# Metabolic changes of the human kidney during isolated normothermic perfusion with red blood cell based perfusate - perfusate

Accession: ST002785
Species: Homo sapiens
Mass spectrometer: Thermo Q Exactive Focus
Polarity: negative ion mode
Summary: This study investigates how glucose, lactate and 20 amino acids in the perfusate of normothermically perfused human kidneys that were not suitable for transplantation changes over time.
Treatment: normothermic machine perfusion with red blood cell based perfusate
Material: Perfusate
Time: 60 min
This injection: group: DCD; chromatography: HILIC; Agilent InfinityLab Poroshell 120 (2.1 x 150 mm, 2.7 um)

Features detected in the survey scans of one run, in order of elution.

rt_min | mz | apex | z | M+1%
12.51 | 103.040 | 1.8e5 | - | -
12.51 | 167.983 | 1.3e5 | - | -
12.51 | 196.864 | 1.0e5 | - | -
12.51 | 241.217 | 4.4e4 | - | -
12.52 | 149.072 | 1.3e5 | - | -
12.52 | 181.072 | 9.3e4 | - | -
12.52 | 384.931 | 8.0e4 | - | -
12.52 | 272.883 | 5.1e4 | - | -
12.52 | 423.928 | 1.5e5 | - | -
12.52 | 178.928 | 1.4e5 | - | -
12.52 | 444.952 | 1.3e5 | - | -
12.52 | 547.936 | 1.2e5 | - | -
12.52 | 493.994 | 1.2e5 | - | -
12.52 | 494.970 | 1.0e5 | - | -
12.52 | 347.020 | 9.5e4 | - | -
12.52 | 157.005 | 9.3e4 | - | -
12.52 | 460.830 | 8.8e4 | - | -
12.52 | 192.911 | 8.2e4 | - | -
12.52 | 462.880 | 7.4e4 | - | -
12.52 | 629.938 | 6.4e4 | - | -
12.52 | 76.979 | 5.8e4 | - | -
12.52 | 119.000 | 5.4e4 | - | -
12.52 | 354.925 | 3.8e4 | - | -
12.53 | 329.987 | 2.3e5 | - | -
12.53 | 258.964 | 1.8e5 | - | -
12.53 | 566.027 | 1.6e5 | - | -
12.53 | 331.000 | 1.5e5 | - | -
12.53 | 84.991 | 1.4e5 | - | -
12.53 | 314.969 | 1.1e5 | - | -
12.53 | 548.912 | 1.1e5 | - | -
12.53 | 624.836 | 1.1e5 | - | -
12.53 | 169.012 | 1.1e5 | - | -
12.53 | 386.885 | 9.1e4 | - | -
12.53 | 542.833 | 9.1e4 | - | -
12.53 | 576.972 | 8.5e4 | - | -
12.53 | 340.990 | 7.8e4 | - | -
12.53 | 680.955 | 7.2e4 | - | -
12.53 | 311.086 | 5.7e4 | - | -
12.53 | 315.255 | 5.0e4 | - | -
12.53 | 248.997 | 2.3e5 | - | -
12.53 | 489.952 | 7.9e4 | - | -
12.53 | 113.993 | 4.9e4 | - | -
12.54 | 96.976 | 2.5e5 | - | -
12.54 | 373.010 | 2.1e5 | - | -
12.54 | 95.980 | 1.8e5 | - | -
12.54 | 650.916 | 1.6e5 | - | -
12.54 | 512.854 | 1.5e5 | - | -
12.54 | 76.970 | 1.3e5 | - | -
12.54 | 407.948 | 1.2e5 | - | -
12.54 | 670.011 | 1.2e5 | - | -
12.54 | 144.000 | 1.1e5 | - | -
12.54 | 84.009 | 1.1e5 | - | -
12.54 | 390.063 | 7.7e4 | - | -
12.54 | 248.057 | 7.6e4 | - | -
12.54 | 706.836 | 7.4e4 | - | -
12.54 | 362.898 | 6.8e4 | - | -
12.54 | 436.969 | 6.6e4 | - | -
12.54 | 451.984 | 5.0e4 | - | -
12.54 | 478.974 | 4.8e4 | - | -
12.54 | 406.888 | 2.6e5 | - | -
12.54 | 656.995 | 2.5e5 | - | -
12.54 | 606.953 | 1.8e5 | - | -
12.54 | 553.011 | 1.7e5 | - | -
12.54 | 505.932 | 1.0e5 | - | -
12.54 | 419.928 | 9.6e4 | - | -
12.54 | 630.914 | 8.1e4 | - | -
12.54 | 444.900 | 6.9e4 | - | -
12.54 | 471.034 | 6.8e4 | - | -
12.54 | 396.911 | 6.6e4 | - | -
12.54 | 518.972 | 6.4e4 | - | -
12.54 | 226.028 | 5.1e4 | - | -
12.55 | 684.856 | 1.9e5 | - | -
12.55 | 633.034 | 1.9e5 | - | -
12.55 | 488.891 | 1.8e5 | - | -
12.55 | 588.009 | 1.6e5 | - | -
12.55 | 766.856 | 1.2e5 | - | -
12.55 | 393.918 | 1.2e5 | - | -
12.55 | 427.857 | 1.1e5 | - | -
12.55 | 418.871 | 1.1e5 | - | -
12.55 | 140.138 | 7.9e4 | - | -
12.55 | 481.901 | 7.8e4 | - | -
12.55 | 354.892 | 6.8e4 | - | -
12.55 | 788.839 | 5.6e4 | - | -
12.55 | 315.041 | 5.6e4 | - | -
12.55 | 526.904 | 5.1e4 | - | -
12.55 | 337.236 | 4.9e4 | - | -
12.55 | 134.973 | 4.9e4 | - | -
12.55 | 118.933 | 4.1e4 | - | -
12.55 | 438.848 | 2.6e5 | - | -
12.55 | 568.915 | 2.5e5 | - | -
12.55 | 346.929 | 1.9e5 | - | -
12.55 | 428.022 | 1.7e5 | - | -
12.55 | 448.949 | 1.3e5 | - | -
12.55 | 145.970 | 1.2e5 | - | -
12.55 | 477.970 | 1.2e5 | - | -
12.55 | 591.024 | 1.0e5 | - | -
12.55 | 90.028 | 8.6e4 | - | -
12.55 | 167.057 | 6.8e4 | - | -
12.55 | 224.165 | 4.9e4 | - | -
12.56 | 362.949 | 2.4e5 | - | -
12.56 | 183.013 | 2.0e5 | - | -
12.56 | 710.937 | 1.7e5 | - | -
12.56 | 389.005 | 1.2e5 | - | -
12.56 | 396.971 | 1.1e5 | - | -
12.56 | 614.985 | 8.9e4 | - | -
12.56 | 435.909 | 6.4e4 | - | -
12.56 | 696.092 | 5.6e4 | - | -
12.56 | 732.918 | 5.2e4 | - | -
12.56 | 485.026 | 4.3e4 | - | -
12.57 | 171.027 | 1.4e5 | - | -
12.57 | 124.040 | 8.4e4 | - | -
12.57 | 97.027 | 5.6e4 | - | -
12.57 | 530.954 | 5.5e4 | - | -
12.57 | 308.031 | 4.5e4 | - | -
12.57 | 362.924 | 2.6e5 | - | -
12.57 | 232.979 | 2.5e5 | - | -
12.57 | 532.983 | 2.3e5 | - | -
12.57 | 82.003 | 1.9e5 | - | -
12.57 | 163.087 | 1.7e5 | - | -
12.57 | 451.889 | 1.6e5 | - | -
12.57 | 171.986 | 1.4e5 | - | -
12.57 | 598.954 | 1.3e5 | - | -
12.57 | 658.973 | 1.2e5 | - | -
12.57 | 430.099 | 1.1e5 | - | -
12.57 | 197.012 | 1.0e5 | - | -
12.57 | 287.077 | 8.4e4 | - | -
12.57 | 188.059 | 7.7e4 | - | -
12.57 | 635.014 | 6.6e4 | - | -
12.58 | 383.930 | 1.6e5 | - | -
12.58 | 570.893 | 1.4e5 | - | -
12.58 | 171.139 | 1.3e5 | - | -
12.58 | 471.009 | 1.3e5 | - | -
12.58 | 738.996 | 1.2e5 | - | -
12.58 | 462.880 | 1.1e5 | - | -
12.58 | 118.927 | 1.1e5 | - | -
12.58 | 455.014 | 9.9e4 | - | -
12.58 | 652.896 | 9.7e4 | - | -
12.58 | 533.090 | 8.7e4 | - | -
12.58 | 544.883 | 7.3e4 | - | -
12.58 | 224.096 | 6.6e4 | - | -
12.58 | 792.938 | 6.1e4 | - | -
12.58 | 114.934 | 2.3e5 | - | -
12.58 | 440.898 | 1.3e5 | - | -
12.58 | 200.953 | 7.2e4 | - | -
12.58 | 201.412 | 6.3e4 | - | -
12.58 | 279.066 | 5.6e4 | - | -
12.58 | 76.979 | 4.2e4 | - | -
12.58 | 111.020 | 3.5e4 | - | -
12.59 | 101.011 | 9.9e4 | - | -
12.59 | 244.962 | 7.8e4 | - | -
12.59 | 352.925 | 5.9e4 | - | -
12.59 | 191.020 | 5.4e4 | - | -
12.59 | 662.874 | 1.9e5 | - | -
12.59 | 265.017 | 1.5e5 | - | -
12.59 | 614.090 | 1.3e5 | - | -
12.59 | 658.774 | 9.5e4 | - | -
12.59 | 96.977 | 9.1e4 | - | -
12.59 | 466.934 | 8.1e4 | - | -
12.59 | 436.928 | 7.9e4 | - | -
12.59 | 510.873 | 6.2e4 | - | -
12.59 | 450.914 | 5.9e4 | - | -
12.60 | 143.991 | 2.6e5 | - | -
12.60 | 141.052 | 1.9e5 | - | -
12.60 | 128.005 | 1.8e5 | - | -
12.60 | 160.935 | 1.5e5 | - | -
12.60 | 123.026 | 9.2e4 | - | -
12.60 | 186.077 | 7.3e4 | - | -
12.60 | 118.969 | 5.5e4 | - | -
12.60 | 92.034 | 2.6e5 | - | -
12.60 | 144.024 | 1.9e5 | - | -
12.60 | 173.957 | 1.6e5 | - | -
12.60 | 147.066 | 1.0e5 | - | -
12.60 | 503.881 | 9.9e4 | - | -
12.60 | 116.035 | 7.9e4 | - | -
12.60 | 142.066 | 5.7e4 | - | -
12.61 | 195.906 | 2.4e5 | - | -
12.61 | 516.951 | 1.8e5 | - | -
12.61 | 159.939 | 1.2e5 | - | -
12.61 | 159.078 | 1.1e5 | - | -
12.61 | 196.864 | 9.6e4 | - | -
12.61 | 412.992 | 8.6e4 | - | -
12.61 | 575.997 | 8.3e4 | - | -
12.61 | 366.946 | 7.9e4 | - | -
12.61 | 237.036 | 7.0e4 | - | -
12.61 | 250.145 | 5.4e4 | - | -
12.61 | 278.817 | 5.2e4 | - | -
12.61 | 174.895 | 2.3e5 | - | -
12.61 | 446.880 | 9.4e4 | - | -
12.61 | 222.931 | 9.0e4 | - | -
12.61 | 354.925 | 6.2e4 | - | -
12.61 | 444.927 | 6.0e4 | - | -
12.61 | 556.944 | 5.2e4 | - | -
12.62 | 115.040 | 1.5e5 | - | -
12.62 | 119.000 | 6.3e4 | - | -
12.62 | 311.086 | 5.3e4 | - | -
12.62 | 456.965 | 1.0e5 | - | -
12.62 | 134.973 | 6.7e4 | - | -
12.62 | 117.056 | 6.7e4 | - | -
12.63 | 127.996 | 7.8e4 | - | -
12.63 | 349.099 | 6.3e4 | - | -
